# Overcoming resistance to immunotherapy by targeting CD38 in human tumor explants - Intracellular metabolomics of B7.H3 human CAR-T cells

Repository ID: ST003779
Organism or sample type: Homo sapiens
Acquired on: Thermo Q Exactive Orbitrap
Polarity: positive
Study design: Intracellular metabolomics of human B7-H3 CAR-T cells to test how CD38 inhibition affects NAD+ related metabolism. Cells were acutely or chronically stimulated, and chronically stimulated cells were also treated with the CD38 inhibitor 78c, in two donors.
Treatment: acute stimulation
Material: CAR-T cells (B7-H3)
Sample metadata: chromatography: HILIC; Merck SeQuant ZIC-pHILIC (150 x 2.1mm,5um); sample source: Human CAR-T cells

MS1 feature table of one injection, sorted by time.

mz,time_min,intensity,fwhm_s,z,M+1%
212.103,0.38,4.4e5,6,-,-
127.061,0.38,4.3e5,5,-,-
249.135,0.38,4.2e5,5,-,-
245.151,0.38,4.2e5,5,-,-
194.129,0.38,4.1e5,6,-,-
150.077,0.38,4.0e5,5,-,-
100.039,0.38,3.9e5,5,-,-
135.055,0.38,3.9e5,4,-,-
301.141,0.38,3.7e5,7,-,-
216.088,0.38,3.7e5,7,-,-
191.104,0.38,3.6e5,11,-,-
85.040,0.38,3.4e5,5,-,-
88.051,0.38,3.4e5,11,-,-
239.150,0.38,3.3e5,5,-,-
178.072,0.38,3.1e5,6,-,-
191.112,0.38,2.9e5,5,-,-
103.087,0.47,2.2e6,5,-,-
209.103,0.71,3.0e6,5,-,-
191.093,0.71,3.0e6,5,-,-
183.124,0.71,3.0e6,5,-,-
129.102,0.71,3.0e6,5,-,-
205.109,0.71,2.9e6,5,-,-
183.088,0.71,2.8e6,5,-,-
176.093,0.71,2.8e6,5,-,-
164.082,0.71,2.8e6,5,-,-
195.124,0.71,2.8e6,5,-,-
99.055,0.71,2.8e6,5,-,-
142.061,0.71,2.8e6,5,-,-
153.077,0.71,2.8e6,5,-,-
148.087,0.71,2.7e6,5,-,-
211.119,0.71,2.7e6,5,-,-
232.119,0.71,2.7e6,5,-,-
172.108,0.71,2.7e6,5,-,-
153.114,0.71,2.6e6,5,-,-
89.071,0.71,2.5e6,5,-,-
222.135,0.71,2.5e6,5,-,-
234.135,0.71,2.5e6,5,-,-
182.093,0.71,2.4e6,5,-,-
195.088,0.71,2.4e6,5,-,-
180.113,0.71,2.4e6,5,-,-
143.082,0.71,2.3e6,5,-,-
192.125,0.71,2.3e6,5,-,-
168.077,0.71,2.3e6,5,-,-
218.104,0.71,2.3e6,5,-,-
236.114,0.71,2.3e6,5,-,-
144.077,0.71,2.2e6,5,-,-
178.098,0.71,2.2e6,5,-,-
161.082,0.71,2.2e6,5,-,-
188.093,0.71,2.1e6,5,-,-
223.119,0.71,2.1e6,5,-,-
204.125,0.71,2.0e6,5,-,-
111.055,0.71,2.0e6,5,-,-
156.113,0.71,2.0e6,5,-,-
124.051,0.71,2.0e6,5,-,-
189.114,0.71,2.0e6,5,-,-
219.099,0.71,2.0e6,5,-,-
180.088,0.71,2.0e6,5,-,-
216.125,0.71,2.0e6,5,-,-
185.103,0.71,2.0e6,5,-,-
224.114,0.71,1.9e6,5,-,-
247.130,0.71,1.9e6,5,-,-
141.066,0.71,1.9e6,5,-,-
233.115,0.71,1.8e6,5,-,-
171.088,0.71,1.8e6,6,-,-
259.130,0.71,1.8e6,5,-,-
129.066,0.71,1.8e6,5,-,-
87.055,0.71,1.8e6,5,-,-
250.130,0.71,1.8e6,5,-,-
238.130,0.71,1.8e6,6,-,-
109.076,0.71,1.7e6,5,-,-
246.135,0.71,1.7e6,5,-,-
196.119,0.71,1.7e6,5,-,-
95.060,0.71,1.7e6,5,-,-
134.071,0.71,1.7e6,5,-,-
99.092,0.71,1.6e6,5,-,-
210.099,0.71,1.6e6,6,-,-
182.129,0.71,1.6e6,5,-,-
150.066,0.71,1.6e6,5,-,-
235.130,0.71,1.6e6,6,-,-
86.060,0.71,1.5e6,5,-,-
182.104,0.71,1.5e6,5,-,-
146.092,0.71,1.5e6,6,-,-
245.115,0.71,1.5e6,5,-,-
128.118,0.71,1.5e6,5,-,-
199.119,0.71,1.5e6,5,-,-
114.103,0.71,1.5e6,5,-,-
177.077,0.71,1.5e6,5,-,-
221.104,0.71,1.5e6,5,-,-
219.124,0.71,1.4e6,5,-,-
113.082,0.71,1.4e6,5,-,-
196.108,0.71,1.4e6,5,-,-
222.099,0.71,1.4e6,5,-,-
141.102,0.71,1.4e6,5,-,-
100.051,0.71,1.4e6,5,-,-
192.088,0.71,1.4e6,5,-,-
152.093,0.71,1.4e6,5,-,-
181.072,0.71,1.3e6,5,-,-
84.056,0.71,1.3e6,5,-,-
155.082,0.71,1.3e6,5,-,-
248.114,0.71,1.3e6,6,-,-
187.098,0.71,1.3e6,5,-,-
162.103,0.71,1.3e6,5,-,-
273.146,0.71,1.3e6,6,-,-
212.114,0.71,1.3e6,6,-,-
123.055,0.71,1.3e6,5,-,-
229.120,0.71,1.3e6,5,-,-
186.124,0.71,1.3e6,5,-,-
108.056,0.71,1.3e6,5,-,-
263.125,0.71,1.3e6,8,-,-
221.115,0.71,1.2e6,6,-,-
75.055,0.71,1.2e6,5,-,-
135.067,0.71,1.2e6,5,-,-
127.050,0.71,1.2e6,5,-,-
209.140,0.71,1.2e6,7,-,-
214.109,0.71,1.2e6,5,-,-
198.124,0.71,1.1e6,5,-,-
203.104,0.71,1.1e6,6,-,-
207.088,0.71,1.1e6,5,-,-
169.072,0.71,1.1e6,5,-,-
243.135,0.71,1.1e6,5,-,-
198.099,0.71,1.1e6,6,-,-
235.119,0.71,1.1e6,7,-,-
157.097,0.71,1.1e6,5,-,-
180.077,0.71,1.1e6,5,-,-
100.087,0.71,1.1e6,5,-,-
99.067,0.71,1.1e6,5,-,-
204.088,0.71,1.0e6,5,-,-
217.109,0.71,1.0e6,5,-,-
170.129,0.71,1.0e6,5,-,-
130.061,0.71,1.0e6,5,-,-
167.129,0.71,1.0e6,5,-,-
173.082,0.71,1.0e6,5,-,-
194.093,0.71,1.0e6,5,-,-
152.118,0.71,1.0e6,5,-,-
191.129,0.71,9.9e5,5,-,-
230.104,0.71,9.7e5,5,-,-
221.140,0.71,9.7e5,8,-,-
241.120,0.71,9.7e5,5,-,-
237.135,0.71,9.5e5,8,-,-
244.119,0.71,9.5e5,5,-,-
166.109,0.71,9.4e5,5,-,-
205.120,0.71,9.3e5,6,-,-
158.129,0.71,9.3e5,6,-,-
198.088,0.71,9.3e5,6,-,-
174.078,0.71,9.2e5,5,-,-
172.072,0.71,9.2e5,5,-,-
203.093,0.71,9.2e5,5,-,-
271.130,0.71,9.2e5,5,-,-
139.062,0.71,9.1e5,5,-,-
234.099,0.71,9.0e5,5,-,-
215.104,0.71,8.6e5,5,-,-
123.092,0.71,8.4e5,5,-,-
257.115,0.71,8.3e5,5,-,-
192.113,0.71,8.3e5,5,-,-
176.082,0.71,8.3e5,5,-,-
252.109,0.71,8.2e5,8,-,-
114.055,0.71,8.2e5,5,-,-
230.140,0.71,8.2e5,5,-,-
169.097,0.71,7.9e5,5,-,-
120.056,0.71,7.9e5,5,-,-
121.076,0.71,7.9e5,5,-,-
125.107,0.71,7.8e5,6,-,-
228.124,0.71,7.7e5,5,-,-
218.140,0.71,7.7e5,6,-,-
168.088,0.71,7.6e5,5,-,-
255.135,0.71,7.6e5,5,-,-
127.098,0.71,7.5e5,5,-,-
166.061,0.71,7.3e5,5,-,-
208.109,0.71,7.1e5,6,-,-
262.142,0.71,7.0e5,5,-,-
270.146,0.71,6.9e5,12,-,-
159.113,0.71,6.9e5,6,-,-
245.151,0.71,6.9e5,5,-,-
227.104,0.71,6.8e5,5,-,-
258.135,0.71,6.8e5,7,-,-
127.061,0.71,6.8e5,5,-,-
85.040,0.71,6.8e5,5,-,-
153.066,0.71,6.6e5,5,-,-
111.067,0.71,6.5e5,5,-,-
201.114,0.71,6.3e5,5,-,-
100.039,0.71,6.3e5,5,-,-
210.124,0.71,6.2e5,9,-,-
150.078,0.71,6.2e5,5,-,-
190.098,0.71,6.1e5,5,-,-
200.093,0.71,5.9e5,5,-,-
191.104,0.71,5.7e5,7,-,-
233.104,0.71,5.6e5,7,-,-
231.099,0.71,5.6e5,7,-,-
231.124,0.71,5.5e5,5,-,-
301.141,0.71,5.3e5,5,-,-
239.150,0.71,5.3e5,5,-,-
162.078,0.71,5.2e5,7,-,-
189.077,0.71,5.2e5,7,-,-
162.066,0.71,5.1e5,6,-,-
160.087,0.71,4.9e5,7,-,-
107.060,0.71,4.7e5,8,-,-
249.135,0.71,4.7e5,6,-,-
216.088,0.71,4.1e5,7,-,-
191.112,0.71,4.0e5,5,-,-
96.056,0.71,3.9e5,5,-,-
